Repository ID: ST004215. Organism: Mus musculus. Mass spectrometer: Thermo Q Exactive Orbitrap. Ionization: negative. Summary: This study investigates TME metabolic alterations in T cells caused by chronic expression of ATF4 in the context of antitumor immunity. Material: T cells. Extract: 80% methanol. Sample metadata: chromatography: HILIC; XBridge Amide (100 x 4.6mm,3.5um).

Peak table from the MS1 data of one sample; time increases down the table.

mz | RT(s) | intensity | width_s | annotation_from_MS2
89.025 | 1208 | 4.0e7 | 7 |
191.020 | 1211 | 7.9e6 | 7 | Citric acid, C6H8O7 [M-H]-
156.991 | 1215 | 2.9e6 | 111 |
60.017 | 1215 | 1.3e6 | 5 |
131.091 | 1215 | 9.7e5 | 17 |
115.040 | 1215 | 8.4e5 | 251 | C5H7O3-
129.056 | 1218 | 6.3e6 | 75 |
60.017 | 1218 | 1.2e6 | 7 |
201.025 | 1218 | 8.7e5 | 35 |
96.970 | 1220 | 2.4e6 | 16 |
60.017 | 1222 | 1.2e6 | 5 |
92.035 | 1227 | 5.8e5 | 23 |
60.017 | 1229 | 1.1e6 | 9 |
131.091 | 1230 | 6.9e5 | 11 |
87.009 | 1232 | 8.0e5 | 18 |
89.025 | 1239 | 3.3e7 | 7 |
121.029 | 1239 | 1.5e6 | 18 |
89.025 | 1245 | 3.4e7 | 12 |
131.071 | 1245 | 5.2e6 | 108 |
87.009 | 1245 | 7.5e5 | 9 |
89.025 | 1246 | 3.2e7 | 5 |
61.018 | 1246 | 5.8e5 | 9 |
92.035 | 1246 | 4.7e5 | 16 |
129.056 | 1252 | 6.6e6 | 20 |
121.029 | 1252 | 1.6e6 | 16 |
60.017 | 1252 | 1.2e6 | 32 |
121.029 | 1261 | 1.5e6 | 5 |
90.028 | 1264 | 9.8e5 | 18 |
96.970 | 1266 | 1.1e6 | 45 |
129.056 | 1268 | 6.4e6 | 45 |
60.017 | 1271 | 1.2e6 | 14 |
89.025 | 1275 | 2.8e7 | 18 |
131.071 | 1275 | 5.1e6 | 45 |
156.991 | 1275 | 2.6e6 | 78 |
121.029 | 1275 | 1.5e6 | 28 |
131.091 | 1277 | 5.4e5 | 36 |
89.025 | 1293 | 2.6e7 | 7 |
75.009 | 1294 | 5.2e5 | 21 |
128.035 | 1296 | 2.1e6 | 50 |
121.029 | 1296 | 1.5e6 | 7 |
60.017 | 1296 | 1.1e6 | 18 |
87.009 | 1298 | 6.5e5 | 32 |
131.091 | 1298 | 4.5e5 | 9 |
89.025 | 1300 | 2.7e7 | 18 |
121.029 | 1305 | 1.5e6 | 16 |
131.091 | 1305 | 4.6e5 | 14 |
89.025 | 1307 | 2.5e7 | 9 |
75.009 | 1310 | 4.7e5 | 43 |
89.025 | 1327 | 2.1e7 | 13 |
121.029 | 1327 | 1.3e6 | 13 |
60.017 | 1327 | 1.1e6 | 29 |
87.009 | 1327 | 5.6e5 | 9 |
89.025 | 1334 | 2.0e7 | 7 |
96.970 | 1339 | 9.7e5 | 56 |
60.017 | 1341 | 1.1e6 | 20 |
90.028 | 1341 | 7.4e5 | 23 |
87.009 | 1341 | 5.4e5 | 11 |
121.029 | 1345 | 1.3e6 | 14 |
89.025 | 1354 | 2.0e7 | 9 |
156.991 | 1354 | 2.5e6 | 56 |
60.017 | 1359 | 1.2e6 | 38 |
121.029 | 1361 | 1.4e6 | 22 |
130.087 | 1366 | 5.7e6 | 87 | C6H12NO2-
129.056 | 1366 | 4.8e6 | 16 |
89.025 | 1368 | 1.9e7 | 7 |
131.071 | 1368 | 3.9e6 | 73 |
128.035 | 1368 | 1.7e6 | 73 |
96.970 | 1368 | 9.5e5 | 16 |
87.009 | 1368 | 5.0e5 | 27 |
89.025 | 1374 | 1.8e7 | 20 |
89.025 | 1381 | 1.8e7 | 7 |
121.029 | 1381 | 1.3e6 | 104 |
87.009 | 1381 | 4.7e5 | 20 |
90.028 | 1390 | 6.0e5 | 11 |
124.040 | 1390 | 4.7e5 | 640 |
129.056 | 1399 | 4.4e6 | 40 |
156.991 | 1399 | 2.8e6 | 120 |
87.009 | 1399 | 4.7e5 | 9 |
89.025 | 1403 | 1.6e7 | 7 |
89.025 | 1406 | 1.5e7 | 9 |
60.017 | 1412 | 1.1e6 | 9 |
60.017 | 1417 | 1.1e6 | 9 |
90.028 | 1426 | 4.7e5 | 24 |
89.025 | 1428 | 1.4e7 | 11 |
60.017 | 1435 | 1.2e6 | 9 |
89.025 | 1437 | 1.2e7 | 7 |
129.056 | 1439 | 3.5e6 | 15 |
89.025 | 1445 | 1.3e7 | 18 |
131.071 | 1445 | 2.7e6 | 15 |
96.970 | 1445 | 1.1e6 | 15 |
124.040 | 1445 | 4.5e5 | 49 |
60.017 | 1452 | 9.9e5 | 11 |
61.018 | 1452 | 5.5e5 | 11 |
96.970 | 1456 | 9.9e5 | 15 |
89.025 | 1459 | 1.1e7 | 28 |
60.017 | 1474 | 1.3e6 | 7 |
96.970 | 1478 | 1.1e6 | 16 |
89.025 | 1479 | 1.4e7 | 16 |
121.029 | 1483 | 1.7e6 | 9 |
129.056 | 1485 | 3.7e6 | 36 |
61.018 | 1486 | 8.2e5 | 42 |
87.009 | 1488 | 4.3e5 | 11 |
131.071 | 1490 | 3.3e6 | 44 |
60.017 | 1490 | 1.6e6 | 21 |
